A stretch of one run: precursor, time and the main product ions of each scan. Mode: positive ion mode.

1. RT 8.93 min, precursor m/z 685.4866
{"masses": [90.9737, 216.9223, 218.9227, 226.9524, 620.4078, 681.7689, 683.4297, 685.4860], "heights": [7, 10, 5, 9, 7, 5, 7, 1000]}

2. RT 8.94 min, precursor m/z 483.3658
{"masses": [481.2625, 483.3652], "heights": [102, 1000]}

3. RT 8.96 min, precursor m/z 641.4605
{"masses": [90.9772, 158.9662, 200.9522, 242.8453, 252.8741, 283.2674, 284.2578, 311.2943, 626.3803, 638.6069, 639.3842, 641.4582], "heights": [34, 47, 93, 33, 33, 57, 32, 156, 44, 73, 51, 1000]}

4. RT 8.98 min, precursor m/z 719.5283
{"masses": [226.9524, 310.9288, 378.9197, 719.5288], "heights": [6, 8, 7, 1000]}

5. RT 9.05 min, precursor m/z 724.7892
{"masses": [200.9510, 216.9246, 226.9509, 252.8764, 320.8611, 378.9152, 388.8486, 625.3786, 625.7062, 626.0387, 681.0970, 721.4596, 722.4537, 724.7869], "heights": [51, 36, 135, 54, 112, 39, 98, 79, 98, 107, 37, 76, 58, 1000]}

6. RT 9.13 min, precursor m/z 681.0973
{"masses": [200.9496, 216.9269, 226.9522, 280.8939, 453.3246, 497.3374, 541.3754, 581.3464, 678.4449, 679.4407, 681.0941], "heights": [140, 48, 86, 54, 57, 58, 54, 40, 67, 37, 1000]}

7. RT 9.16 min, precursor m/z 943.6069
{"masses": [90.9782, 158.9638, 200.9517, 226.9523, 307.2633, 336.9239, 362.9203, 472.9001, 794.4808, 856.0609, 877.5693, 878.0683, 943.6058], "heights": [24, 121, 115, 161, 31, 41, 28, 32, 41, 29, 90, 92, 1000]}

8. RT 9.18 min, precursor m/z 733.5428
{"masses": [90.9765, 158.9666, 200.9520, 226.9502, 336.9219, 730.4855, 730.9889, 731.4846, 731.9879, 733.5445], "heights": [33, 42, 132, 115, 22, 201, 117, 93, 39, 1000]}

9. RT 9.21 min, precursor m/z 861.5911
{"masses": [90.9762, 158.9625, 200.9503, 216.9234, 226.9519, 320.8632, 326.8983, 336.9348, 352.8976, 388.8489, 456.8363, 833.5405, 857.5320, 861.5898], "heights": [15, 41, 34, 25, 91, 34, 20, 21, 13, 27, 26, 32, 17, 1000]}

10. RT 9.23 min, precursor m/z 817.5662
{"masses": [158.9633, 200.9528, 216.9256, 226.9502, 227.2002, 817.5660], "heights": [11, 10, 7, 19, 5, 1000]}

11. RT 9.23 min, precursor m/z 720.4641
{"masses": [158.9629, 174.9521, 200.9517, 226.9513, 242.9439, 252.8764, 310.9295, 320.8659, 378.9164, 446.8104, 446.9061, 700.4310, 718.7896, 720.4604], "heights": [70, 68, 106, 75, 39, 48, 120, 74, 50, 42, 34, 31, 132, 1000]}

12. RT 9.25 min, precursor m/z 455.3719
{"masses": [158.9662, 184.8889, 252.8734, 455.3719], "heights": [12, 104, 18, 1000]}

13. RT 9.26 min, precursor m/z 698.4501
{"masses": [158.9635, 200.9518, 218.9217, 226.9523, 227.2001, 228.2001, 294.8694, 362.8529, 362.9261, 664.9373, 674.7531, 675.0970, 675.4244, 698.4486], "heights": [71, 36, 15, 141, 25, 11, 11, 14, 14, 17, 18, 16, 12, 1000]}

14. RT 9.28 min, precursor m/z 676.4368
{"masses": [64.9794, 90.9768, 158.9653, 200.9520, 216.9193, 226.9523, 227.2001, 336.9266, 404.9164, 642.9372, 656.0751, 674.7545, 676.4360], "heights": [5, 6, 9, 157, 8, 19, 27, 47, 15, 8, 8, 65, 1000]}

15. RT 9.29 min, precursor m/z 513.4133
{"masses": [128.9549, 158.9642, 184.8893, 228.2338, 242.8470, 252.8755, 256.2633, 257.2688, 283.2635, 284.2693, 310.8308, 312.3000, 511.3134, 513.4137], "heights": [20, 15, 48, 15, 12, 14, 156, 34, 188, 16, 18, 15, 14, 1000]}

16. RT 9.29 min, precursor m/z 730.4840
{"masses": [90.9765, 158.9638, 200.9509, 226.9515, 252.8767, 320.8641, 321.8657, 362.9341, 456.8311, 704.1024, 704.7703, 727.4772, 728.5024, 730.4874], "heights": [72, 152, 239, 236, 176, 172, 76, 58, 85, 78, 54, 53, 58, 1000]}

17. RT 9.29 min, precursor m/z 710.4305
{"masses": [158.9645, 200.9513, 226.9509, 310.8347, 336.9250, 368.8839, 676.4387, 676.9349, 677.4438, 689.4579, 690.1102, 707.4564, 707.9515, 708.4695], "heights": [139, 250, 115, 52, 56, 76, 424, 401, 145, 62, 78, 186, 62, 1000]}

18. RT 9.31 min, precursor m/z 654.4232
{"masses": [200.9530, 216.9224, 226.9492, 227.2001, 228.2020, 654.4230], "heights": [7, 6, 5, 36, 6, 1000]}

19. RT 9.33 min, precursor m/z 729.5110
{"masses": [158.9656, 184.8891, 200.9505, 216.9219, 226.9538, 252.8776, 320.8661, 388.8527, 456.8353, 632.4187, 685.4213, 704.7743, 727.4711, 729.5116], "heights": [11, 7, 16, 11, 24, 19, 18, 13, 11, 10, 8, 9, 15, 1000]}

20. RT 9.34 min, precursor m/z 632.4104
{"masses": [158.9642, 226.9514, 227.1998, 294.8640, 612.0529, 612.3876, 632.4100], "heights": [9, 19, 36, 7, 7, 7, 1000]}

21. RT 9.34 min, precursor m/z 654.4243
{"masses": [158.9642, 184.8918, 200.9537, 216.9227, 226.9484, 227.1992, 244.8438, 346.8032, 612.0518, 612.3927, 631.4032, 654.4240], "heights": [114, 77, 103, 140, 157, 62, 58, 50, 48, 105, 67, 1000]}

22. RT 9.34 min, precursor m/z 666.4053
{"masses": [90.9775, 158.9632, 200.9519, 216.9218, 226.9527, 311.2954, 552.3357, 632.4099, 632.9117, 633.4158, 633.9121, 634.4099, 663.4274, 664.4404], "heights": [24, 43, 125, 17, 72, 19, 16, 1000, 636, 234, 63, 26, 93, 100]}

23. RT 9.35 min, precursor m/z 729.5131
{"masses": [158.9651, 200.9527, 226.9526, 252.8768, 320.8629, 388.8525, 632.4030, 685.4398, 698.4513, 698.9475, 699.4467, 727.4699, 727.9649, 729.5093], "heights": [170, 238, 497, 231, 644, 156, 276, 247, 331, 163, 180, 324, 320, 1000]}

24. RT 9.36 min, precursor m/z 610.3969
{"masses": [200.9520, 227.2001, 336.9272, 610.3970], "heights": [39, 22, 7, 1000]}

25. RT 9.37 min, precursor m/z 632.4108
{"masses": [90.9766, 128.9534, 158.9640, 184.8890, 200.9530, 226.8766, 226.9509, 227.2015, 232.9064, 294.8636, 362.8564, 612.0447, 630.7183, 632.4098], "heights": [25, 22, 83, 34, 81, 22, 310, 50, 24, 26, 37, 20, 20, 1000]}

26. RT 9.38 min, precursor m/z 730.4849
{"masses": [128.9519, 158.9636, 200.9517, 216.9217, 226.9517, 252.8773, 254.9027, 320.8639, 388.8507, 456.8369, 610.3920, 727.4924, 727.9611, 730.4858], "heights": [92, 339, 263, 103, 719, 170, 103, 456, 103, 135, 163, 184, 111, 1000]}

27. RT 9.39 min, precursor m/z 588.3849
{"masses": [227.2009, 588.3846], "heights": [22, 1000]}

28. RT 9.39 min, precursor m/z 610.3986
{"masses": [64.9784, 158.9653, 200.9519, 216.9231, 226.8768, 226.9516, 227.1998, 228.2036, 252.8777, 336.9294, 346.7883, 404.9129, 607.3953, 610.3977], "heights": [14, 19, 315, 10, 12, 23, 27, 8, 10, 51, 8, 8, 8, 1000]}

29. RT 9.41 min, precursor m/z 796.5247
{"masses": [90.9785, 158.9640, 200.9524, 216.9208, 226.9523, 252.8749, 320.8592, 456.8384, 524.8296, 588.8905, 647.3968, 647.8943, 648.4122, 796.5220], "heights": [49, 101, 96, 35, 230, 44, 72, 48, 40, 37, 81, 73, 46, 1000]}

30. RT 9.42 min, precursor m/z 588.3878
{"masses": [184.8885, 227.2018, 252.8764, 588.3868], "heights": [6, 24, 9, 1000]}

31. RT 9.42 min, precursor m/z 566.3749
{"masses": [158.9648, 226.9525, 227.2016, 566.3738], "heights": [8, 16, 14, 1000]}

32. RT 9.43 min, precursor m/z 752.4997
{"masses": [158.9663, 200.9529, 216.9240, 226.9525, 284.8182, 307.2648, 352.9091, 566.8719, 603.3763, 603.8737, 604.3864, 604.8754, 709.3857, 752.4999], "heights": [10, 26, 36, 97, 13, 12, 11, 11, 166, 113, 35, 11, 12, 1000]}

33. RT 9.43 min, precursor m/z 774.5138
{"masses": [158.9675, 200.9530, 226.9539, 310.9303, 336.9320, 362.9285, 368.8843, 378.9125, 453.3253, 566.8753, 581.3658, 625.3849, 708.4717, 774.5141], "heights": [86, 139, 275, 29, 59, 53, 38, 33, 52, 33, 29, 31, 59, 1000]}

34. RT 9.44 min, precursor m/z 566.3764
{"masses": [158.9665, 226.9534, 227.2037, 566.3756], "heights": [14, 18, 12, 1000]}

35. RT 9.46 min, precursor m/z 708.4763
{"masses": [158.9643, 174.9527, 200.9542, 216.9231, 226.9524, 232.9176, 242.8481, 307.2687, 336.9309, 544.3641, 559.3500, 559.8517, 560.3580, 708.4764], "heights": [21, 16, 50, 9, 34, 9, 12, 10, 21, 12, 193, 122, 50, 1000]}

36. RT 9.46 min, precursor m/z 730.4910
{"masses": [90.9757, 158.9668, 184.8929, 200.9505, 226.9527, 252.8824, 307.2729, 320.8662, 388.8538, 497.3596, 581.3642, 581.8660, 582.3688, 730.4911], "heights": [31, 24, 44, 33, 101, 44, 25, 72, 26, 25, 80, 43, 27, 1000]}

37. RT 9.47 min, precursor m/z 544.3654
{"masses": [200.9564, 216.9275, 227.2037, 544.3648], "heights": [7, 6, 9, 1000]}

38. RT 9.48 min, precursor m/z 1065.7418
{"masses": [158.9661, 226.9549, 227.2057, 1065.7410], "heights": [6, 15, 6, 1000]}

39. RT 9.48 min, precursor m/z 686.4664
{"masses": [158.9670, 174.9557, 216.9239, 218.9215, 226.9543, 282.8929, 307.2690, 321.2425, 336.9408, 537.3402, 537.8412, 538.3426, 684.4579, 686.4653], "heights": [25, 29, 75, 42, 57, 18, 23, 22, 15, 188, 130, 46, 20, 1000]}

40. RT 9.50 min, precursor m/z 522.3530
{"masses": [90.9784, 158.9690, 184.8915, 227.2059, 252.8798, 522.3524], "heights": [9, 8, 24, 7, 9, 1000]}

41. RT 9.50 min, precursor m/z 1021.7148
{"masses": [227.2028, 1021.7156], "heights": [5, 1000]}

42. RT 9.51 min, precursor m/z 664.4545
{"masses": [158.9657, 184.8907, 190.9280, 200.9549, 226.9530, 252.8796, 307.2658, 311.3028, 321.8674, 346.7950, 515.3290, 515.8212, 516.3254, 664.4518], "heights": [112, 57, 35, 112, 223, 74, 32, 36, 33, 40, 64, 36, 41, 1000]}

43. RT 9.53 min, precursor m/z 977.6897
{"masses": [227.2046, 977.6894], "heights": [5, 1000]}

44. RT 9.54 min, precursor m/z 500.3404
{"masses": [90.9794, 158.9664, 184.8905, 226.9566, 227.9565, 252.8798, 320.8686, 500.3394], "heights": [169, 412, 166, 198, 20, 89, 27, 1000]}

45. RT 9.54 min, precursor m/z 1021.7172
{"masses": [90.9784, 140.0706, 158.9660, 200.9538, 216.9266, 226.9539, 228.2125, 378.9226, 404.9197, 410.8629, 514.8975, 684.8284, 977.6943, 1021.7170], "heights": [43, 43, 89, 58, 41, 403, 42, 46, 56, 54, 89, 44, 88, 1000]}

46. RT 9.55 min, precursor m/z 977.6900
{"masses": [226.9544, 227.2042, 977.6899], "heights": [8, 6, 1000]}

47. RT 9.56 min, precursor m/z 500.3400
{"masses": [90.9785, 158.9666, 184.8908, 185.8923, 226.9543, 252.8794, 320.8687, 500.3392], "heights": [667, 1000, 531, 43, 619, 369, 89, 445]}

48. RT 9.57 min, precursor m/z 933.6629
{"masses": [227.2042, 933.6630], "heights": [6, 1000]}

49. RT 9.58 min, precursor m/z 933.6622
{"masses": [227.2043, 933.6621], "heights": [6, 1000]}

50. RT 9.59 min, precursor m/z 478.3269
{"masses": [158.9671, 185.8942, 226.9580, 475.7898, 478.3251], "heights": [851, 468, 393, 507, 1000]}

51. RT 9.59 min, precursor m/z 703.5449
{"masses": [90.9793, 158.9674, 200.9537, 216.9245, 226.9553, 294.8697, 294.9423, 352.9077, 362.8564, 362.9335, 430.8395, 430.9213, 700.5179, 703.5430], "heights": [92, 272, 191, 47, 782, 35, 59, 34, 70, 121, 35, 39, 56, 1000]}

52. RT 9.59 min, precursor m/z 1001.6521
{"masses": [90.9781, 158.9669, 200.9550, 226.9558, 336.9321, 394.8985, 472.9069, 524.8347, 933.6625, 934.6658, 935.6646, 997.7365, 998.7343, 999.7397], "heights": [61, 120, 121, 278, 38, 39, 45, 44, 1000, 647, 182, 307, 455, 105]}

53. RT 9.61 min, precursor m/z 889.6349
{"masses": [227.2041, 889.6357], "heights": [5, 1000]}

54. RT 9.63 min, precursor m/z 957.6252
{"masses": [158.9664, 200.9550, 216.9249, 226.9560, 310.9337, 336.9346, 889.6353, 890.6411, 891.6434, 892.6404, 953.7023, 954.7053, 955.7091, 957.6349], "heights": [25, 23, 17, 92, 15, 14, 1000, 452, 132, 29, 101, 140, 62, 51]}

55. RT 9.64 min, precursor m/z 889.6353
{"masses": [226.9538, 889.6349], "heights": [7, 1000]}

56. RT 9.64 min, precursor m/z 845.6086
{"masses": [845.6089], "heights": [1000]}

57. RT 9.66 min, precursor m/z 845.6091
{"masses": [845.6096], "heights": [1000]}

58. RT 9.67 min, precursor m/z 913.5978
{"masses": [158.9683, 200.9564, 216.9230, 226.9547, 336.9324, 378.9207, 404.9234, 845.6094, 846.6147, 847.6146, 909.6785, 910.6859, 911.6872, 913.6049], "heights": [53, 138, 29, 222, 53, 28, 32, 1000, 577, 130, 55, 99, 43, 77]}

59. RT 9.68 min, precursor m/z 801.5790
{"masses": [801.5822], "heights": [1000]}

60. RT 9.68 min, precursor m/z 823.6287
{"masses": [90.9778, 158.9663, 200.9569, 216.9251, 218.9230, 226.9558, 227.2037, 228.2124, 352.9075, 420.8909, 523.3765, 788.5354, 821.6223, 823.6319], "heights": [137, 201, 150, 194, 76, 600, 570, 107, 106, 70, 89, 75, 1000, 108]}

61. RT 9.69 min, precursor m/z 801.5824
{"masses": [801.5828, 801.9609], "heights": [1000, 6]}

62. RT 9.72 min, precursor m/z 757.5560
{"masses": [226.9553, 757.5552], "heights": [7, 1000]}

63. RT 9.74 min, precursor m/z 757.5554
{"masses": [757.5552], "heights": [1000]}

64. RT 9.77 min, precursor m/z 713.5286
{"masses": [713.5281], "heights": [1000]}

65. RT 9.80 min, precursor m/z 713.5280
{"masses": [713.5281], "heights": [1000]}

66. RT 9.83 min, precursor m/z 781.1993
{"masses": [90.9783, 158.9687, 184.8859, 200.9565, 216.9260, 226.9551, 242.9441, 310.8408, 310.9330, 336.9337, 368.8893, 378.9224, 514.9007, 781.2006], "heights": [27, 78, 22, 41, 84, 179, 39, 21, 75, 33, 26, 43, 23, 1000]}

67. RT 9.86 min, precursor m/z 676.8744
{"masses": [90.9779, 158.9661, 200.9561, 201.9591, 216.9258, 218.9239, 226.9566, 268.9446, 336.9321, 337.9292, 404.9224, 632.0588], "heights": [43, 92, 1000, 32, 54, 44, 143, 45, 223, 27, 101, 24]}

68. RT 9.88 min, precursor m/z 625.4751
{"masses": [158.9658, 216.9263, 226.9546, 393.9781, 476.0002, 477.9996, 540.0157, 541.0114, 558.0234, 622.0385, 623.0422, 625.4749], "heights": [8, 7, 13, 7, 6, 11, 28, 6, 7, 197, 49, 1000]}

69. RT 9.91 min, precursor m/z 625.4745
{"masses": [90.9786, 158.9682, 216.9262, 226.9543, 331.9571, 393.9786, 415.9804, 477.9943, 540.0156, 541.0149, 558.0269, 622.0388, 623.0419, 625.4749], "heights": [20, 24, 36, 44, 19, 21, 19, 38, 85, 18, 25, 643, 160, 1000]}

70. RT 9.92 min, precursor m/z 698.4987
{"masses": [90.9791, 158.9672, 200.9562, 216.9258, 218.9220, 226.9557, 294.9456, 310.9344, 336.9326, 362.9308, 430.9167, 695.4905, 698.4948], "heights": [116, 213, 154, 26, 74, 805, 94, 34, 30, 88, 27, 29, 1000]}

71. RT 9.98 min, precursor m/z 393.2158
{"masses": [90.9784, 158.9686, 191.0305, 226.9539, 393.2162], "heights": [151, 45, 37, 50, 1000]}

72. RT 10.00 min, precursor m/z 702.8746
{"masses": [90.9791, 158.9662, 200.9554, 216.9311, 226.9550, 227.9580, 294.8739, 362.8596, 362.9314, 430.9196, 498.8272, 569.3942, 699.4847, 699.9834], "heights": [102, 207, 119, 33, 1000, 32, 33, 42, 139, 42, 22, 23, 31, 23]}

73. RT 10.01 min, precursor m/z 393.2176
{"masses": [90.9790, 158.9659, 184.8992, 391.2057, 393.2157], "heights": [125, 90, 35, 58, 1000]}

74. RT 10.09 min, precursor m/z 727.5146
{"masses": [90.9774, 158.9658, 200.9540, 216.9270, 218.9220, 226.9546, 252.8769, 320.8679, 352.9049, 354.8973, 456.8421, 685.4486, 686.4536, 727.5181], "heights": [72, 147, 192, 306, 100, 365, 101, 159, 63, 48, 62, 163, 91, 1000]}

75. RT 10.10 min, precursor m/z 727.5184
{"masses": [90.9779, 158.9659, 174.9555, 200.9550, 216.9267, 226.9549, 227.9560, 252.8810, 320.8673, 352.9081, 388.8541, 456.8409, 685.4454, 727.5175], "heights": [54, 248, 34, 87, 202, 476, 35, 122, 111, 70, 97, 39, 160, 1000]}

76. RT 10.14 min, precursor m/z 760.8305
{"masses": [90.9785, 158.9670, 200.9542, 216.9254, 218.9224, 226.9547, 294.9435, 336.9270, 352.9044, 354.8995, 362.9328, 420.8936, 422.8860, 430.9158], "heights": [87, 211, 145, 476, 155, 1000, 80, 55, 265, 83, 70, 175, 82, 64]}

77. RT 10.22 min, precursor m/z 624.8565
{"masses": [90.9776, 158.9661, 200.9532, 216.9251, 218.9224, 226.9551, 455.9948, 476.0081, 477.9978, 540.0127, 541.0172, 558.0256, 622.0383, 623.0413], "heights": [20, 37, 21, 64, 20, 105, 20, 22, 50, 85, 18, 37, 1000, 161]}

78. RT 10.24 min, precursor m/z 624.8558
{"masses": [90.9779, 158.9672, 216.9256, 226.9541, 331.9600, 393.9769, 455.9940, 475.9974, 477.9943, 540.0141, 541.0100, 558.0256, 622.0376, 623.0400], "heights": [23, 42, 42, 58, 21, 16, 21, 20, 29, 114, 17, 39, 1000, 150]}

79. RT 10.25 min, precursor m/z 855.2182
{"masses": [90.9787, 158.9659, 200.9543, 216.9250, 218.9250, 226.9542, 310.9311, 352.9045, 378.9208, 446.9093, 514.8972, 582.8877, 853.5793, 855.2205], "heights": [21, 36, 53, 50, 25, 114, 69, 30, 113, 52, 35, 33, 25, 1000]}

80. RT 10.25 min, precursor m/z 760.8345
{"masses": [90.9787, 158.9665, 200.9547, 216.9260, 218.9227, 226.9554, 294.9442, 352.9051, 354.9034, 362.9309, 420.8893, 757.0403, 757.5475, 758.0430], "heights": [64, 194, 95, 414, 195, 1000, 75, 245, 90, 174, 104, 58, 196, 71]}

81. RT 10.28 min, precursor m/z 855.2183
{"masses": [158.9676, 200.9537, 216.9274, 226.9534, 242.9421, 310.9324, 320.8710, 336.9306, 362.9326, 378.9167, 446.9077, 514.8942, 582.8858, 855.2183], "heights": [370, 317, 115, 858, 126, 639, 105, 116, 120, 520, 273, 193, 185, 1000]}

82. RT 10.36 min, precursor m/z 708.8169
{"masses": [90.9784, 158.9650, 174.9537, 200.9557, 216.9264, 218.9237, 226.9543, 232.9126, 243.9432, 310.9310, 336.9306, 378.9303, 436.8756, 707.1812], "heights": [135, 200, 78, 1000, 98, 76, 440, 74, 54, 109, 172, 73, 54, 101]}

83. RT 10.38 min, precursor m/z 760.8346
{"masses": [90.9795, 158.9667, 200.9551, 216.9261, 218.9229, 226.9544, 294.9424, 352.9019, 354.9023, 362.9282, 420.8904, 422.8868, 430.9230, 757.5637], "heights": [77, 223, 79, 445, 99, 1000, 53, 204, 55, 103, 125, 50, 58, 44]}

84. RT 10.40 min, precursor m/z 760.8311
{"masses": [90.9794, 158.9651, 200.9545, 216.9255, 218.9222, 226.9547, 284.9164, 294.9441, 352.9012, 354.8991, 362.9331, 420.8917, 422.8897, 430.9201], "heights": [130, 259, 162, 442, 115, 1000, 49, 50, 244, 119, 103, 120, 64, 36]}

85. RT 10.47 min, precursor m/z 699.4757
{"masses": [90.9786, 158.9662, 200.9559, 216.9258, 226.9545, 227.9576, 294.9441, 360.8589, 362.9326, 430.9174, 559.3546, 559.8514, 697.4683, 699.4741], "heights": [57, 273, 66, 65, 1000, 31, 38, 22, 143, 66, 47, 46, 21, 160]}

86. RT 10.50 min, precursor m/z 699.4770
{"masses": [90.9782, 158.9659, 200.9546, 216.9258, 218.9261, 226.9554, 228.9576, 294.9413, 362.9294, 368.7949, 430.9273], "heights": [170, 295, 151, 39, 18, 1000, 23, 67, 176, 21, 27]}

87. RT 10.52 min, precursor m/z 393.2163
{"masses": [90.9785, 158.9682, 226.9520, 391.2043, 393.2151], "heights": [70, 41, 44, 40, 1000]}

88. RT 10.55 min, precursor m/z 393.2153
{"masses": [90.9772, 158.9668, 391.1999, 393.2150], "heights": [160, 55, 47, 1000]}

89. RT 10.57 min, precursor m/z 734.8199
{"masses": [90.9804, 158.9664, 190.9271, 200.9536, 216.9272, 226.9542, 294.9400, 326.9035, 336.9287, 352.8993, 362.9305, 396.8828, 430.9217], "heights": [101, 235, 31, 226, 99, 1000, 69, 34, 53, 36, 141, 29, 37]}

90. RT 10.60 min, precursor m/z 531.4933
{"masses": [64.9771, 90.9791, 158.9665, 190.9246, 191.0291, 200.9549, 216.9257, 226.9538, 326.9002, 336.9363, 531.4919], "heights": [28, 113, 292, 68, 23, 370, 31, 122, 36, 24, 1000]}

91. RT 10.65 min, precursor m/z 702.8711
{"masses": [90.9782, 158.9659, 200.9561, 216.9246, 226.9541, 227.9575, 228.9588, 294.9438, 336.9306, 362.9329, 363.9418, 430.9145], "heights": [71, 253, 47, 47, 1000, 53, 22, 78, 21, 147, 12, 46]}

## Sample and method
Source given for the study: Marine Sediment
Mass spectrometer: impact
Sample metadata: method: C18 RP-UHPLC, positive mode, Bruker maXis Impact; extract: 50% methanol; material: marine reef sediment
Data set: SEED Sediment Samples Dec 2018
